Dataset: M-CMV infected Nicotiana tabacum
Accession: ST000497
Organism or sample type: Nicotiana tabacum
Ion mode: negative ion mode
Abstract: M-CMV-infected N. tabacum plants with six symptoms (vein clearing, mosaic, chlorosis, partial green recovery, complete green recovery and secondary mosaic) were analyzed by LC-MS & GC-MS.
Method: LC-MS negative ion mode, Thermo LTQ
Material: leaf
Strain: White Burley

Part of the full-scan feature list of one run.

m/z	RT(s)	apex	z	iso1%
333.6	276	6.9e2	-	-
609.6	276	6.9e2	-	-
539.9	276	6.8e2	-	-
561.3	276	1.5e3	-	-
646.6	276	1.3e3	-	-
385.2	276	1.3e3	-	-
559.5	276	1.2e3	-	-
304.7	276	1.1e3	-	-
238.3	276	8.2e2	-	-
234.2	276	8.1e2	-	-
384.6	276	7.9e2	-	-
307.2	277	2.9e3	-	-
272.9	277	1.8e3	-	-
383.1	277	1.3e3	-	-
266.6	277	1.1e3	-	-
363.0	277	7.8e2	-	-
606.3	277	7.2e2	-	-
683.0	277	6.7e2	-	-
539.4	277	1.4e3	-	-
408.9	277	1.1e3	-	-
641.5	277	8.1e2	-	-
720.9	277	8.1e2	-	-
553.0	277	7.1e2	-	-
178.4	277	3.7e3	-	-
111.1	277	2.2e3	-	-
315.1	277	1.5e3	-	-
563.3	277	1.2e3	-	-
237.1	277	1.1e3	-	-
342.3	277	1.1e3	-	-
280.4	277	1.0e3	-	-
525.5	277	8.5e2	-	-
449.1	277	7.7e2	-	-
549.0	277	7.3e2	-	-
365.4	277	7.0e2	-	-
416.2	277	6.9e2	-	-
278.4	277	6.8e2	-	-
601.3	277	6.7e2	-	-
579.4	278	4.9e3	1	39
433.2	278	1.5e3	-	-
308.6	278	8.8e2	-	-
462.4	278	8.0e2	-	-
344.3	278	7.6e2	-	-
322.6	278	6.7e2	-	-
583.0	278	5.7e3	1	21
289.1	278	2.3e3	-	-
395.2	278	1.4e3	-	-
364.5	278	7.0e2	-	-
455.1	278	6.8e2	-	-
687.3	279	8.9e2	-	-
478.4	279	8.7e2	-	-
688.9	279	7.6e2	-	-
644.6	279	7.5e2	-	-
719.2	279	6.7e2	-	-
343.2	279	2.4e3	-	-
355.2	279	2.0e3	-	-
456.5	279	1.3e3	-	-
247.1	279	1.3e3	-	-
414.9	279	9.8e2	-	-
557.5	279	8.6e2	-	-
708.9	279	8.5e2	-	-
619.5	279	8.4e2	-	-
419.2	279	8.1e2	-	-
537.0	280	1.4e3	1	43
324.5	280	9.7e2	-	-
452.4	280	9.2e2	-	-
704.6	280	8.5e2	-	-
518.5	280	8.4e2	-	-
683.8	280	8.1e2	-	-
86.3	280	2.3e3	-	-
407.0	280	1.5e3	-	-
440.9	280	1.3e3	-	-
402.4	280	8.9e2	-	-
391.0	280	8.8e2	-	-
817.3	280	8.7e2	-	-
705.0	280	7.8e2	-	-
546.3	280	7.2e2	-	-
672.1	280	7.0e2	-	-
729.2	280	7.0e2	-	-
473.3	280	6.9e2	-	-
351.2	281	1.4e3	1	26
371.1	281	9.7e2	-	-
375.1	281	9.6e2	-	-
477.4	281	8.7e2	-	-
578.5	281	8.7e2	-	-
472.6	281	8.5e2	-	-
598.6	281	8.4e2	-	-
397.0	281	7.9e2	-	-
174.2	281	5.4e3	-	-
555.4	281	4.5e3	-	-
665.4	281	2.5e3	1	37
747.3	281	1.5e3	1	46
597.6	281	9.8e2	-	-
562.5	281	9.3e2	-	-
667.2	281	9.0e2	-	-
306.5	281	8.4e2	-	-
683.3	281	8.2e2	-	-
807.7	282	9.7e2	-	-
554.9	282	7.1e2	-	-
228.9	282	5.7e3	-	-
217.2	282	5.6e3	1	14
334.7	282	2.5e3	-	-
453.4	282	1.7e3	1	47
459.2	282	1.2e3	-	-
698.9	282	1.2e3	-	-
596.8	282	8.0e2	-	-
602.1	282	7.8e2	-	-
668.6	282	7.6e2	-	-
239.0	283	3.3e3	-	-
356.7	283	2.4e3	-	-
271.1	283	1.6e3	-	-
337.3	283	1.5e3	-	-
368.2	283	1.5e3	-	-
565.3	283	1.5e3	-	-
340.6	283	1.4e3	-	-
272.2	283	1.2e3	-	-
252.3	283	1.2e3	-	-
338.4	283	1.0e3	-	-
685.4	283	9.4e2	-	-
508.8	283	8.8e2	-	-
560.9	283	1.1e3	-	-
411.1	283	7.5e2	-	-
463.3	283	7.2e2	-	-
684.7	283	6.9e2	-	-
645.3	284	1.2e3	-	-
590.4	284	8.1e2	-	-
613.4	284	7.8e2	-	-
396.3	284	2.0e3	-	-
645.6	284	1.5e3	-	-
262.2	284	1.2e3	-	-
525.1	284	1.1e3	-	-
599.6	284	9.0e2	-	-
581.4	284	8.9e2	-	-
713.5	284	8.8e2	-	-
246.3	284	8.8e2	-	-
564.5	284	7.4e2	-	-
341.2	285	4.3e3	-	-
160.4	285	3.8e3	-	-
737.1	285	3.0e3	1	25
714.4	285	2.6e3	-	-
197.2	285	2.4e3	-	-
567.2	285	1.6e3	-	-
820.8	285	1.2e3	-	-
629.4	285	1.1e3	-	-
843.1	285	9.3e2	-	-
435.3	285	8.6e2	-	-
589.2	285	7.9e2	-	-
542.9	285	7.8e2	-	-
539.3	285	7.7e2	-	-
334.3	285	1.7e3	-	-
265.0	285	1.2e3	-	-
607.1	285	9.4e2	1	50
270.3	286	3.1e3	-	-
261.2	286	1.7e3	-	-
389.1	286	1.1e3	-	-
479.3	286	1.1e3	-	-
653.2	286	8.3e2	-	-
665.8	286	8.2e2	-	-
490.5	286	7.9e2	-	-
651.4	286	7.7e2	-	-
510.3	286	7.6e2	-	-
482.2	286	7.4e2	-	-
693.2	286	7.1e2	-	-
586.4	286	2.5e3	-	-
602.8	286	2.0e3	-	-
398.6	286	1.8e3	-	-
376.2	286	1.6e3	-	-
480.1	286	1.5e3	1	45
472.9	286	1.5e3	-	-
96.2	286	1.2e3	-	-
397.4	286	1.1e3	-	-
611.0	286	9.5e2	-	-
632.7	286	9.3e2	-	-
475.5	286	7.5e2	-	-
420.4	286	7.5e2	-	-
619.1	286	7.1e2	-	-
252.1	286	7.1e2	-	-
356.3	287	2.1e3	-	-
609.2	287	1.2e3	-	-
601.5	287	7.7e2	-	-
236.2	287	7.4e2	-	-
618.6	287	7.3e2	-	-
647.5	287	7.0e2	-	-
635.9	287	6.9e2	-	-
305.1	287	5.4e3	1	29
250.3	287	2.2e3	-	-
267.0	287	1.3e3	-	-
604.6	287	8.0e2	-	-
305.2	288	2.9e3	-	-
709.5	288	1.2e3	1	69
392.4	288	1.0e3	-	-
407.2	288	9.2e2	-	-
399.1	288	9.2e2	-	-
403.2	288	8.7e2	-	-
354.2	288	8.2e2	-	-
374.1	288	7.6e2	-	-
438.7	288	7.0e2	-	-
409.1	288	6.9e2	-	-
743.4	288	6.9e2	-	-
561.4	288	2.1e3	-	-
423.3	288	1.9e3	-	-
